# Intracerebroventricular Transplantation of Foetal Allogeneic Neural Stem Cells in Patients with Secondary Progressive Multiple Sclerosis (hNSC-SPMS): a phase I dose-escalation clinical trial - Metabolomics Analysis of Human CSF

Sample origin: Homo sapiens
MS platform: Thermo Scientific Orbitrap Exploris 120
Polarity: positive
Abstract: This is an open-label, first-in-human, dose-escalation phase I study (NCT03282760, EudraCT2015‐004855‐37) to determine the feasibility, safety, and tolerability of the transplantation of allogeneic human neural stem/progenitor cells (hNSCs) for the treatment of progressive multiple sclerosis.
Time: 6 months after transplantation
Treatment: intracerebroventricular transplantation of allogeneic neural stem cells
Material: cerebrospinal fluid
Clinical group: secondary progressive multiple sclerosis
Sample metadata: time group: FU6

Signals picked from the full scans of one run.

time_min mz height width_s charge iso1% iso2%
0.66 420.8851 8.2e6 1 - - -
0.66 410.8563 6.8e6 1 - - -
0.66 412.8533 4.2e6 1 - - -
0.66 219.0828 3.2e6 1 - - -
0.66 284.9101 2.8e6 1 - - -
0.66 354.8947 2.8e6 1 - - -
0.66 232.8966 2.0e6 1 - - -
0.66 197.1009 1.9e6 1 - - -
0.66 191.0766 9.0e5 2 - - -
0.66 262.9156 8.2e5 1 - - -
0.66 342.8688 4.7e6 1 - - -
0.66 402.8245 4.2e6 1 - - -
0.66 332.8400 3.6e6 1 - - -
0.66 334.8370 3.4e6 1 - - -
0.66 274.8813 3.3e6 1 - - -
0.66 460.7832 3.0e6 1 - - -
0.66 344.8658 2.8e6 1 - - -
0.66 458.7862 2.3e6 1 - - -
0.66 518.7419 2.3e6 1 - - -
0.66 189.1597 1.8e6 2 - - -
0.66 576.7005 1.6e6 1 - - -
0.66 520.7389 1.5e6 1 - - -
0.66 586.7293 1.4e6 1 - - -
0.66 462.7802 1.4e6 1 - - -
0.66 516.7448 1.3e6 1 - - -
0.66 404.8215 1.3e6 1 - - -
0.66 644.6882 1.1e6 1 - - -
0.66 336.8341 1.1e6 1 - - -
0.66 646.6850 9.6e5 1 - - -
0.66 584.7324 8.5e5 1 - - -
0.66 206.8938 1.2e7 2 1 1 65
0.66 392.7957 4.6e6 2 - - -
0.66 390.7986 3.7e6 2 - - -
0.66 450.7544 2.9e6 2 - - -
0.66 394.7926 2.4e6 2 - - -
0.66 508.7130 2.2e6 1 - - -
0.66 510.7101 1.9e6 1 - - -
0.66 448.7573 1.9e6 2 - - -
0.66 452.7514 1.7e6 2 - - -
0.66 148.9353 1.4e6 2 - - -
0.66 210.8879 1.3e6 2 - - -
0.66 506.7159 1.1e6 1 - - -
0.67 80.9479 2.9e7 2 - - -
0.67 82.9450 1.1e7 2 - - -
0.67 264.8525 5.4e6 2 - - -
0.67 266.8495 5.2e6 2 - - -
0.67 324.8082 5.2e6 2 - - -
0.67 322.8112 4.0e6 2 - - -
0.67 326.8053 2.7e6 1 - - -
0.67 566.6717 1.6e6 1 - - -
0.67 268.8466 1.6e6 2 - - -
0.67 568.6688 1.4e6 1 - - -
0.67 496.6872 1.3e6 1 - - -
0.67 626.6275 1.3e6 1 - - -
0.67 386.7609 1.2e6 1 - - -
0.67 624.6305 1.1e6 1 - - -
0.67 674.5571 9.7e5 1 - - -
0.67 222.8678 8.5e5 2 - - -
0.67 570.6658 8.1e5 1 - - -
0.67 256.8207 1.3e7 2 - - -
0.67 254.8237 1.0e7 2 - - -
0.67 314.7793 6.8e6 2 - - -
0.67 258.8177 6.5e6 2 - - -
0.67 372.7379 6.3e6 2 - - -
0.67 196.8650 6.1e6 2 - - -
0.67 382.7668 6.1e6 1 - - -
0.67 198.8621 5.5e6 2 - - -
0.67 374.7350 5.0e6 2 - - -
0.67 430.6966 5.0e6 2 - - -
0.67 440.7255 4.5e6 1 - - -
0.67 432.6936 4.5e6 2 - - -
0.67 316.7764 4.4e6 2 - - -
0.67 312.7823 4.3e6 2 - - -
0.67 138.9065 4.0e6 2 - - -
0.67 380.7698 3.9e6 1 - - -
0.67 384.7639 3.9e6 1 - - -
0.67 442.7225 3.6e6 1 - - -
0.67 370.7409 3.2e6 2 - - -
0.67 500.6813 2.9e6 1 - - -
0.67 498.6842 2.8e6 1 - - -
0.67 96.9219 2.7e6 1 - - -
0.67 140.9035 2.6e6 2 - - -
0.67 490.6524 2.6e6 2 - - -
0.67 488.6553 2.5e6 2 - - -
0.67 438.7284 2.4e6 1 - - -
0.67 558.6399 2.3e6 1 - - -
0.67 376.7320 2.2e6 2 - - -
0.67 434.6907 2.2e6 2 - - -
0.67 428.6995 2.2e6 2 - - -
0.67 548.6111 1.9e6 2 - - -
0.67 556.6428 1.9e6 1 - - -
0.67 492.6494 1.9e6 2 - - -
0.67 200.8592 1.8e6 2 - - -
0.67 444.7196 1.5e6 1 - - -
0.67 616.5986 1.5e6 1 - - -
0.67 502.6784 1.5e6 1 - - -
0.67 546.6141 1.4e6 2 - - -
0.67 606.5699 1.4e6 2 - - -
0.67 608.5669 1.4e6 2 - - -
0.67 318.7735 1.4e6 2 - - -
0.67 560.6369 1.3e6 1 - - -
0.67 260.8148 1.3e6 2 - - -
0.67 618.5956 1.2e6 1 - - -
0.67 614.6015 1.2e6 1 - - -
0.67 486.6583 1.1e6 2 - - -
0.67 388.7119 9.2e5 2 - - -
0.67 272.7946 9.1e5 2 - - -
0.67 604.5728 8.9e5 2 - - -
0.67 676.5542 8.9e5 1 - - -
0.67 398.7408 8.4e5 1 - - -
0.67 494.6466 8.0e5 2 - - -
0.67 436.6878 7.9e5 2 - - -
0.67 664.5287 7.9e5 1 - - -
0.68 191.0402 5.0e6 2 1 5 -
0.68 225.0344 2.3e6 1 - - -
0.68 550.6082 1.3e6 2 - - -
0.68 197.1009 1.2e6 1 - - -
0.68 248.9989 1.0e6 2 - - -
0.68 504.8715 8.9e5 1 - - -
0.68 364.9160 8.8e5 1 - - -
0.68 203.0524 1.4e8 1 1 7 1
0.68 205.0681 1.7e7 1 1 6 -
0.68 147.0764 1.1e7 1 - - -
0.68 175.0576 8.7e6 1 - - -
0.68 169.0583 7.8e6 2 1 5 -
0.68 383.1158 6.2e6 1 - - -
0.68 219.0264 5.5e6 1 - - -
0.68 175.1188 5.2e6 1 1 5 -
0.68 188.1392 2.4e6 1 - - -
0.68 188.1756 2.3e6 1 - - -
0.68 263.0736 2.1e6 3 - - -
0.68 782.4426 1.2e6 2 - - -
0.68 784.4396 1.0e6 2 - - -
0.68 780.4455 9.7e5 2 - - -
0.68 151.0478 8.8e5 2 - - -
0.68 306.9576 8.7e5 2 - - -
0.69 162.1124 4.8e7 1 1 8 -
0.69 104.1071 2.5e7 1 - - -
0.69 318.9698 4.5e6 2 1 7 62
0.69 376.9283 4.2e6 1 1 6 85
0.69 494.8427 4.1e6 1 1 8 62
0.69 188.1028 2.7e6 1 - - -
0.69 492.8457 2.4e6 1 - - -
0.69 380.9225 1.4e6 1 - - -
0.69 552.8014 1.3e6 1 - - -
0.69 120.0656 1.3e6 1 - - -
0.69 612.7570 1.1e6 1 - - -
0.69 261.0111 1.1e6 1 - - -
0.69 670.7158 1.1e6 1 - - -
0.69 668.7188 1.1e6 1 - - -
0.69 610.7600 1.0e6 1 - - -
0.69 554.7985 9.1e5 1 - - -
0.69 498.8367 8.8e5 1 - - -
0.69 114.0663 5.5e7 1 1 4 1
0.69 136.0481 8.3e6 1 1 4 -
0.69 181.0082 2.9e6 1 - - -
0.69 144.0655 9.2e5 2 - - -
0.69 316.1114 8.8e5 1 - - -
0.69 238.9669 8.5e5 1 - - -
0.70 132.0768 2.7e7 2 1 4 1
0.70 74.0600 1.2e7 1 - - -
0.70 121.0721 8.3e6 1 - - -
0.70 154.0587 2.9e6 1 - - -
0.70 249.1070 2.1e6 1 - - -
0.70 198.0873 1.3e6 1 - - -
0.70 187.0576 1.1e6 1 - - -
0.71 215.0161 7.8e7 1 1 6 -
0.71 204.1229 4.8e7 1 - - -
0.71 236.9981 3.6e7 1 1 7 -
0.71 132.1019 1.7e7 1 1 6 -
0.71 118.0864 1.6e7 1 1 5 3
0.71 429.0251 6.7e6 1 - - -
0.71 451.0072 6.6e6 1 - - -
0.71 258.9800 5.8e6 1 1 7 -
0.71 130.0500 5.6e6 1 1 6 -
0.71 262.1285 4.6e6 1 - - -
0.71 169.0356 4.0e6 1 - - -
0.71 182.0811 4.0e6 1 1 7 -
0.71 160.1332 3.6e6 1 - - -
0.71 472.9891 3.6e6 1 - - -
0.71 247.0424 3.2e6 1 1 9 4
0.71 261.0580 2.8e6 1 1 8 -
0.71 218.1386 2.4e6 1 - - -
0.71 150.0583 2.1e6 1 1 6 -
0.71 276.1441 1.5e6 1 - - -
0.71 282.1196 1.4e6 1 - - -
0.71 252.9720 1.3e6 1 - - -
0.71 171.1127 1.3e6 1 - - -
0.71 384.1150 1.2e6 1 - - -
0.71 173.0420 1.2e6 1 - - -
0.71 157.0971 1.2e6 1 - - -
0.71 72.0807 1.1e6 1 - - -
0.71 242.1579 9.4e5 1 - - -
0.71 211.0689 8.3e5 1 - - -
0.71 327.0798 8.1e5 1 - - -
0.71 86.0966 2.1e6 1 - - -
0.71 159.0277 9.0e5 1 - - -
0.71 232.1543 8.7e5 1 - - -
0.71 166.0862 4.3e6 2 1 9 -
0.71 181.0528 1.4e6 2 - - -
